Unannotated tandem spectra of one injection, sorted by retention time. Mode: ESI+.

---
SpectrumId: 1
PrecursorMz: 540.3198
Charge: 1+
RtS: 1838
mz: [201.0504,281.2650,283.1089,284.8857,296.8236,298.2838,327.3307,329.3612,366.1252,376.1362,380.8886,399.7532,401.0815,420.1940,423.5169,426.2054,435.3895,436.0991,440.2567,455.1841,464.2330,477.3352,478.5453,479.6553,480.4831,482.3445,484.2992,495.5264,497.5016,498.3544,505.2566,507.1558,522.3977,523.3865,524.3228,532.1606]
ab: [75,25,111,80,26,24,193,34,55,34,26,40,22,27,30,25,63,28,26,103,27,39,46,85,154,88,38,78,68,36,109,71,789,1000,38,168]

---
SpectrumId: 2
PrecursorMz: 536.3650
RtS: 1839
mz: [104.1060,117.0686,147.0640,149.0430,155.0087,167.0530,216.0602,221.0816,223.0611,239.0907,281.0479,299.0581,321.3117,326.9608,341.0135,344.9731,359.0241,364.3526,395.3471,415.0317,503.1013]
ab: [52,25,29,244,38,38,24,73,67,23,507,524,36,21,74,60,86,56,1000,365,75]

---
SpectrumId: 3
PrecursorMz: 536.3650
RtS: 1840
mz: [281.0010,395.3564,475.4440,503.0960,518.3897,519.2034,520.2363]
ab: [89,388,29,102,1000,327,23]

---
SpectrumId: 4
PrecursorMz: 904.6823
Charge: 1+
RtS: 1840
mz: [97.1001,98.1038,111.1156,117.0896,130.1748,131.0685,133.0844,158.9206,177.1098,184.0706,276.2715,355.6503,355.7520,396.6867,457.0554,540.4521,682.9232,692.1737,695.3619,726.6122]
ab: [108,23,77,191,28,60,1000,23,267,127,21,27,23,24,22,23,26,22,23,25]

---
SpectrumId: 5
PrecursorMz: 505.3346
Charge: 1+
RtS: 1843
mz: [193.1714,243.1357,247.1893,255.1960,305.2747,342.9880,351.2922,355.8319,368.8592,373.1701,375.4062,379.4178,383.9255,411.2261,415.0027,419.9907,421.2061,423.4010,429.4478,443.3104,445.3497,447.2590,448.2886,461.8311,462.7967,469.4547,470.3235,474.7538,483.0324,487.3915,488.3971,489.2025,494.0803,495.3358,496.3545,497.0020]
ab: [50,52,39,64,65,59,40,72,58,38,71,74,44,43,38,105,45,40,54,42,193,71,43,67,45,219,71,95,104,1000,372,103,90,48,75,228]

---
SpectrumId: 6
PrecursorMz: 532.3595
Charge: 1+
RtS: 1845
mz: [265.2084,335.3473,369.3448,384.1176,388.8728,399.2076,403.3936,409.3319,411.3863,412.2185,414.3800,420.2317,427.3120,447.0233,450.8098,451.4438,454.5075,455.3496,456.2719,458.3101,462.2375,469.3009,471.3947,472.3162,473.3230,474.4333,475.1739,479.4565,489.4258,490.3256,497.3148,505.2825,513.6189,514.3672,515.3928,523.7888]
ab: [29,25,57,24,42,58,49,47,58,32,26,92,35,64,87,24,24,29,39,68,27,29,484,93,173,138,36,50,411,26,61,29,55,556,1000,242]

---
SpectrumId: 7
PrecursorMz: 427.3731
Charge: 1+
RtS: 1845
mz: [101.0587,111.0428,129.0531,147.0632,269.2079,324.3183]
ab: [451,1000,585,55,47,21]

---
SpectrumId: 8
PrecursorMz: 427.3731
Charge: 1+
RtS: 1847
mz: [111.0092,128.9821,141.1618,269.1590,287.1846,315.2339,367.2212,409.3363,410.2954]
ab: [38,166,24,1000,300,20,47,77,42]

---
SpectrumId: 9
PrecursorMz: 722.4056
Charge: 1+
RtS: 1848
mz: [184.0712,191.1408,213.1224,532.2717,722.4056]
ab: [58,24,193,481,1000]

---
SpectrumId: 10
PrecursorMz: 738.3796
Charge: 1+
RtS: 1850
mz: [115.0737,184.0713,213.1228,229.0961,504.2006,505.2087,532.2255,532.2828,533.2380,545.2409,546.2468,548.2441,694.3364,695.3405,723.3278,738.3788]
ab: [7,20,10,44,6,8,13,9,13,14,21,105,72,256,7,1000]

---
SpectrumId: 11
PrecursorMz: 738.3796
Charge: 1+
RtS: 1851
mz: [229.0150,532.3365,545.3538,548.2766,550.1538,580.3357,678.2784,679.4089,680.3956,681.4785,682.4229,694.3719,695.3981,696.0573,696.9385,719.5016,720.5100,723.4001]
ab: [25,54,25,922,28,24,20,23,62,67,48,549,1000,42,20,34,62,32]

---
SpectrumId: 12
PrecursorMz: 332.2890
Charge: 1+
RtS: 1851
mz: [91.0533,98.9833,108.0429,110.0968,119.0842,133.8917,134.1253,145.0645,159.1561,205.8895,212.2348,216.2146,240.2655,248.1979,249.0839,253.9224,260.2257,274.7112,280.7108,290.2443,332.2894]
ab: [38,10,8,7,49,6,6,6,6,7,9,6,59,41,6,6,6,7,6,217,1000]

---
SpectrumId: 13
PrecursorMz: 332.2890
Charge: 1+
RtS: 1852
mz: [123.1663,153.0643,189.1229,210.7709,224.1602,232.0788,237.0184,247.0760,247.8056,252.9600,254.1251,256.2989,259.9549,272.0714,288.3327,290.2166,291.0990,296.2791,297.0998,305.1386,314.2141,315.1892]
ab: [34,41,51,118,54,31,37,35,32,21,70,125,21,163,161,1000,33,155,72,41,442,397]

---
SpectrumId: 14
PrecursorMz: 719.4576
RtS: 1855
mz: [135.0787,149.0943,184.0710,185.0744,191.1405,192.1439,193.1465]
ab: [67,27,1000,101,467,368,78]

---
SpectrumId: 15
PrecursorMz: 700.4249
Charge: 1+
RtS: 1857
mz: [95.9322,104.1061,105.9852,135.0798,150.1396,184.0710,191.1404,192.1407,193.1470,202.1656,219.1718,264.0924,278.9477,482.2551,483.2636,559.2267,631.2941,658.4119,675.1350,686.2152,700.4246]
ab: [32,47,34,35,31,255,94,45,41,32,68,302,36,451,52,32,34,39,32,34,1000]

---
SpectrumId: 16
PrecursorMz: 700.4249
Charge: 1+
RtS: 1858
mz: [191.1567,264.0902,311.3011,324.2163,325.2655,341.2405,361.9532,371.1772,410.2024,434.6589,454.1968,459.2292,482.2735,487.3689,532.1873,559.4442,570.2316,580.4866,586.6355,587.6306,588.3379,614.8912,623.5389,628.6099,638.2183,639.4250,640.3999,641.6533,642.5433,643.2759,644.3902,654.4246,665.7319,681.8705,682.5262,683.6870]
ab: [197,160,30,28,74,28,26,32,214,27,52,28,648,31,255,26,40,98,32,30,181,43,50,60,51,47,104,91,87,35,1000,33,69,27,117,118]

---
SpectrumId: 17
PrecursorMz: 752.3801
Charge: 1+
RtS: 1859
mz: [418.3341,477.2811,530.3026,546.2662,548.2883,562.2487,563.2685,653.6571,694.4772,695.3561,696.4077,708.4418,709.3909,724.4590,733.6818,735.4642,737.4849]
ab: [22,65,825,101,35,1000,65,24,62,73,77,87,148,37,21,41,45]

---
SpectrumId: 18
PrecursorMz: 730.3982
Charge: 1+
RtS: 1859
mz: [91.8584,109.1004,123.9931,133.0850,135.0789,135.1157,137.0944,149.0943,151.0734,155.1055,163.1461,165.0888,174.8203,177.1251,179.1408,184.0711,185.1516,189.1254,191.1405,205.1197,207.1352,292.0892,318.1383,339.2848,367.3135,424.7660,440.2119,461.3029,496.2751,524.2759,540.2563,592.0934,629.9630,687.2729,702.4111,730.4023]
ab: [20,38,22,29,120,39,25,69,159,23,53,31,22,245,42,1000,52,54,844,519,389,34,22,125,38,21,22,21,75,50,23,24,26,27,27,90]

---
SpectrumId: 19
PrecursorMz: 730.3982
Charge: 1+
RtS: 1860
mz: [177.0421,184.0774,191.1076,298.2068,327.2684,345.3106,360.1064,392.3678,415.3582,438.1161,448.2777,461.3470,468.2398,492.4160,496.4224,504.2215,508.7323,510.3859,519.1973,520.5074,524.4102,540.4883,560.2447,624.5201,644.9211,646.1649,655.4377,656.5422,670.4897,674.4310,684.3281,685.2021,687.3583,700.2454,702.3749,712.4513]
ab: [47,164,66,58,48,59,56,170,66,55,54,50,53,110,518,59,68,133,49,102,349,112,51,65,105,161,67,48,56,1000,52,99,149,111,291,401]

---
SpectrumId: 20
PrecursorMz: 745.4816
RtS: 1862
mz: [183.9683,185.0328,191.0011,269.2126,325.2609,363.2633,383.2690,410.1708,485.3930,504.3546,506.2475,508.3186,530.3798,532.3014,554.3773,555.2982,556.4568,588.3271,604.5546,642.6552,644.3640,646.7106,647.6798,660.3817,670.4998,685.4833,686.5052,687.4459,689.6115,700.3774,701.5795,711.6315,726.8180,727.4747,728.4561,731.3628]
ab: [908,39,492,47,115,43,38,374,38,85,43,55,75,281,114,545,71,281,127,88,967,40,67,68,43,106,59,75,69,1000,56,45,70,305,201,55]

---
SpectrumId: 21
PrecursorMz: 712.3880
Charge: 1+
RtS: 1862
mz: [133.0847,135.0787,149.0939,163.1459,175.1085,177.1248,184.0717,191.1404,203.1038,205.1196,207.1336,232.1293,318.1393,329.2348,494.2580,522.2526,600.2628,684.3905,712.3959]
ab: [52,170,97,61,20,104,29,1000,138,118,29,27,31,33,27,68,63,96,65]

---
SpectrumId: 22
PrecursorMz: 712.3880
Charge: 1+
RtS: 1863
mz: [191.1015,203.0962,256.0461,267.2505,271.9717,329.2665,401.8338,405.3032,427.0690,428.2002,475.3948,476.2815,478.9406,522.3401,523.8220,539.1515,572.5154,600.5965,613.4799,614.1848,627.1668,628.5620,637.3016,648.6674,651.4219,652.4304,653.3940,654.3823,656.5514,665.4059,666.6097,667.4984,670.4265,684.4928,693.6965,694.4247]
ab: [116,71,61,30,69,39,31,66,78,73,51,44,47,162,54,112,43,38,66,46,40,35,50,35,29,93,213,33,149,33,66,77,68,1000,116,78]

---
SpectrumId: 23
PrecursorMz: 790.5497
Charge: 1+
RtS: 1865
mz: [184.0396,336.2235,383.2774,465.1923,591.3738,605.5642,606.2896,627.3716,628.4713,631.6239,650.2930,678.9324,705.4105,717.7087,718.6708,731.6580,732.6489,743.1010,747.7263,772.6349,773.6299]
ab: [100,32,30,38,40,1000,55,20,23,23,94,22,29,22,22,169,33,20,21,134,151]

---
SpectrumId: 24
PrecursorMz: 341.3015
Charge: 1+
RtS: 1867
mz: [83.0824,95.0476,97.0826,109.0567,111.0646,123.0802,125.1321,137.1449,151.0852,153.1128,165.1754,173.1434,179.0977,201.2089,249.1975,267.2383,285.2759,323.3401]
ab: [52,204,186,119,88,148,53,113,54,23,33,23,30,20,111,448,1000,47]

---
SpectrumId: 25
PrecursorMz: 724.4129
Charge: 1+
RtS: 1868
mz: [135.0789,149.0942,191.1407,192.1441,213.1223,214.1257,215.1285,532.2718,533.2745,534.2771,724.4122]
ab: [41,28,140,76,539,269,27,376,1000,332,320]

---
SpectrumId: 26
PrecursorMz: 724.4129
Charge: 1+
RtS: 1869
mz: [213.0020,532.3199,533.2965,534.3036]
ab: [28,404,1000,263]

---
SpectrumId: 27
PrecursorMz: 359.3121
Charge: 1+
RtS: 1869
mz: [227.9224,229.9206,239.9183,267.9639,269.9626,278.8084,300.8419,318.8524,319.8563,328.8477]
ab: [46,108,32,88,242,31,50,1000,43,299]

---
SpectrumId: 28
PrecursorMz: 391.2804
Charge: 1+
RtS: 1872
mz: [113.0913,148.9938,166.9940,251.1090,261.0730,279.1126,373.2656,374.0980]
ab: [329,885,190,40,272,1000,86,23]

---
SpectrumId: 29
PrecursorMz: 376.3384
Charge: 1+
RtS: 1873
mz: [89.0904,110.9483,133.0351,151.1434,178.0683,200.0662,206.1421,216.7809,218.1400,222.1489,244.1206,263.1230,266.1100,271.2765,287.8056,315.2416,316.7281,318.1191,320.3880,326.2752,330.3785,331.2130,332.0706,333.2051,334.2024,341.3130,348.3648,349.2981,358.2104,359.3260]
ab: [136,47,99,585,53,84,85,111,71,196,76,115,90,92,374,158,493,380,164,105,61,207,136,169,84,47,178,132,1000,964]

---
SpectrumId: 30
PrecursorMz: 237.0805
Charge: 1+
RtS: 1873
mz: [116.9667,134.9770,152.9873,195.0337,237.0806]
ab: [808,103,28,1000,65]

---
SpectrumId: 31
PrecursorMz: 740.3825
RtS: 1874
mz: [229.0951,522.3672,548.2853,549.2518,550.1873,551.6095,641.6486,679.3363,680.4827,681.6324,695.3705,696.4592,703.6835,721.6031,723.4755,731.1663]
ab: [35,34,543,1000,398,27,81,49,89,224,54,112,56,62,33,36]

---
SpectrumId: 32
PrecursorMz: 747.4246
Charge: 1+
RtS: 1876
mz: [184.0823,185.1220,329.2643,330.2531,407.3289,453.1865,463.3147,464.1844,472.5081,481.5505,482.3868,491.4205,532.5995,544.3987,548.4247,549.2871,563.6685,606.7426,607.6516,649.5953,650.7521,653.9666,658.8595,675.7126,685.9271,688.3698,689.4053,690.3087,692.4672,704.5873,705.4458,711.9879,729.8870,730.7001,731.5942,735.2871]
ab: [1000,94,228,43,126,23,99,54,21,80,52,41,23,28,28,36,25,28,47,73,43,28,27,30,22,88,105,32,30,47,44,46,78,132,43,38]

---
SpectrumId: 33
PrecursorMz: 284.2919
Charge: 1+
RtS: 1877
mz: [125.9931,128.1176,149.9947,157.1784,178.1586,211.1223,225.1519,239.1143,242.2618,266.1328]
ab: [65,64,105,125,56,60,381,128,174,1000]

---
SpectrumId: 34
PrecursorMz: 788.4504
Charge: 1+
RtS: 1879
mz: [184.0611,185.0240,198.9939,252.1725,273.1849,472.4498,504.3329,506.4402,568.4401,569.4553,598.1904,603.7000,615.6201,634.2451,634.8638,646.5355,652.8072,659.5718,683.5822,691.5046,692.6925,702.7118,703.6942,714.7856,727.5927,729.6342,733.8864,744.7118,752.5355,753.7366,756.5535,763.9979,770.6161,771.5725,779.1160,782.6986]
ab: [1000,150,113,127,107,144,207,116,70,118,71,727,88,103,98,67,146,74,77,80,87,170,113,121,119,686,166,115,263,153,71,149,280,165,187,93]

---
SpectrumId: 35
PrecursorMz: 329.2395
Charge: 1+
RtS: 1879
mz: [135.0251,138.0010,149.1744,155.0723,157.1506,174.9678,176.1944,177.0567,182.9298,197.2047,201.1483,203.0135,208.1076,209.0722,219.0006,225.2226,237.2860,239.2519,241.2446,243.2479,251.0112,252.0541,252.9671,255.1789,266.1100,268.2747,269.1873,270.3098,271.1653,283.2697,287.1649,293.2643,301.0787,311.2560,312.1587,329.2377]
ab: [20,13,16,11,17,41,14,18,11,14,18,45,10,88,17,13,31,24,12,15,147,11,441,58,11,16,102,21,49,41,43,12,11,340,12,1000]

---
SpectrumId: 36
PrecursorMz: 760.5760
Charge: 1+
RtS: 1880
mz: [184.0208,281.0391,299.2177,485.3282,504.3979,575.6361,619.7244,742.5586,743.5544]
ab: [1000,23,56,106,21,57,28,106,76]

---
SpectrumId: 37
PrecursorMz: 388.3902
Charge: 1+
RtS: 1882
mz: [91.0533,119.0843,296.3279,345.1712,388.3893]
ab: [154,7,267,9,1000]

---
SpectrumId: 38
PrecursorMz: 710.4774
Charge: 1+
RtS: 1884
mz: [184.1430,266.0070,310.2566,341.3659,363.8498,395.7154,411.3999,414.1088,424.9586,426.2898,427.1902,435.3087,436.5081,449.2067,467.2691,472.2844,563.5427,612.6362,625.8889,629.5358,636.3619,638.5438,644.1151,648.4293,650.4308,652.4771,653.5950,666.6396,678.4119,679.8829,682.5040,688.4374,690.6952,691.5031,692.3926,693.4385]
ab: [92,47,48,68,39,48,38,63,39,189,62,37,40,39,47,57,57,73,37,99,60,38,56,54,80,1000,73,52,46,84,61,43,42,39,224,249]

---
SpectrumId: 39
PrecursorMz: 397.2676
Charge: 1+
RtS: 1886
mz: [98.9138,109.0998,111.9954,123.1153,125.0947,147.1143,171.0994,189.1117,239.8204,314.3016,323.2212,338.1982,383.2385]
ab: [301,716,258,399,414,307,767,435,318,373,523,1000,270]

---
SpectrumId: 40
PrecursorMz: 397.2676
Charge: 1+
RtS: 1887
mz: [118.0213,128.1054,137.1577,146.9718,163.1818,177.1847,179.1321,181.1231,188.9709,199.1265,227.1782,229.0859,230.2333,239.2331,241.2005,247.2866,249.1371,269.1932,271.1958,275.1067,277.1458,283.2844,285.1198,298.3316,320.7539,323.1291,325.1393,335.1291,337.2187,338.2286,339.1481,353.0957,355.1145,361.1681,379.2546,380.2309]
ab: [44,45,44,44,78,66,41,55,59,41,109,59,120,49,48,56,63,140,206,74,73,74,42,57,158,120,52,168,384,283,476,44,93,223,1000,260]

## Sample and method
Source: Homo sapiens
Mass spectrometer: LTQ Orbitrap Velos
Sample: extract: MPLEx chloroform/methanol, organic phase (lipids); material: cultured lung cells, lipid extract; treatment: pandemic H1N1 influenza virus (Cal04); strain: Calu-3; time: 24 h; method: lipidomics LC-MS/MS, positive mode, C18 column, LTQ Orbitrap Velos
Study: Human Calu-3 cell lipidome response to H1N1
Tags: omics, lipidomics, H7N9
MassIVE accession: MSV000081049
